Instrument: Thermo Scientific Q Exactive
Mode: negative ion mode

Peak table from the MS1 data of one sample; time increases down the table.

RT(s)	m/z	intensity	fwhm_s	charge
818	240.871	1.5e5	14	-
818	160.893	1.2e5	17	-
818	234.872	9.2e4	15	-
818	195.051	7.2e4	60	-
818	118.994	7.0e4	19	-
818	161.894	6.4e4	19	-
818	158.893	6.2e4	17	-
820	172.958	2.8e5	199	-
820	337.082	2.6e5	10	1
821	142.996	3.9e5	213	-
821	114.934	3.8e5	12	-
821	99.926	3.3e5	41	-
821	236.953	2.8e5	12	-
821	118.927	1.8e5	12	-
821	158.939	1.5e5	13	-
821	132.900	1.0e5	12	-
821	141.071	9.5e4	24	-
821	201.906	9.1e4	10	-
821	196.903	7.1e4	10	-
823	235.953	3.3e5	52	-
823	115.921	2.0e5	12	-
823	667.064	1.4e5	10	1
823	132.923	1.3e5	12	-
823	273.002	8.6e4	13	-
823	232.979	5.7e4	50	-
825	195.906	3.5e5	12	-
825	272.883	2.6e5	13	-
825	161.913	2.3e5	10	-
825	611.145	1.3e5	10	1
825	192.911	1.2e5	12	-
825	333.029	5.7e4	10	-
827	181.947	1.8e5	7	-
827	260.975	1.2e5	10	-
827	140.964	7.9e4	14	-
827	200.954	6.9e4	5	-
828	259.022	3.2e5	12	1
828	426.022	2.5e5	25	1
828	336.887	2.0e5	5	-
828	434.864	1.7e5	7	-
828	298.932	1.0e5	7	-
828	96.999	8.2e4	7	-
828	119.077	7.1e4	24	-
830	88.988	4.2e5	25	-
830	179.884	8.6e4	19	-
830	196.807	7.6e4	7	-
830	248.973	5.7e4	183	-
832	294.871	4.1e5	19	1
832	198.893	2.5e5	32	-
832	103.040	1.8e5	561	-
832	194.860	1.4e5	7	-
832	184.985	1.2e5	24	-
832	122.022	1.1e5	130	-
832	392.849	8.9e4	12	-
833	78.936	3.4e5	16	-
833	482.961	1.2e5	17	-
833	113.025	1.1e5	117	-
833	134.943	8.6e4	18	-
833	603.965	7.6e4	14	-
833	804.789	6.4e4	19	-
833	116.983	6.2e4	21	-
835	586.854	4.8e5	14	-
835	510.859	3.6e5	26	-
835	97.974	3.1e5	18	-
835	232.902	1.3e5	19	-
835	392.904	1.2e5	12	-
835	782.808	9.6e4	7	-
835	141.070	8.3e4	10	-
835	84.009	8.2e4	101	-
837	610.800	4.6e5	18	1
837	198.918	3.9e5	18	-
837	414.845	2.9e5	18	-
837	132.946	2.9e5	18	-
837	198.983	2.7e5	50	-
837	195.034	2.4e5	19	-
837	684.831	1.6e5	10	-
837	706.813	1.5e5	18	-
837	180.952	1.3e5	89	-
837	238.981	6.3e4	19	-
837	490.881	5.8e4	12	-
839	101.024	4.0e5	504	-
839	183.102	5.7e4	13	-
840	608.836	2.3e5	23	-
840	143.071	1.7e5	571	-
840	99.009	1.1e5	53	-
840	572.880	6.1e4	14	-
842	78.937	2.5e5	9	-
842	185.082	6.9e4	162	-
842	98.956	6.4e4	30	-
844	78.982	2.3e5	27	-
844	136.962	9.4e4	48	-
844	632.781	8.6e4	37	-
844	728.795	6.6e4	22	-
844	214.939	6.6e4	68	-
845	432.856	1.7e5	39	-
845	175.946	9.8e4	99	-
845	534.804	9.7e4	57	-
845	376.926	8.7e4	34	-
845	132.057	7.7e4	20	-
845	178.072	6.0e4	13	-
848	278.949	1.4e5	75	-
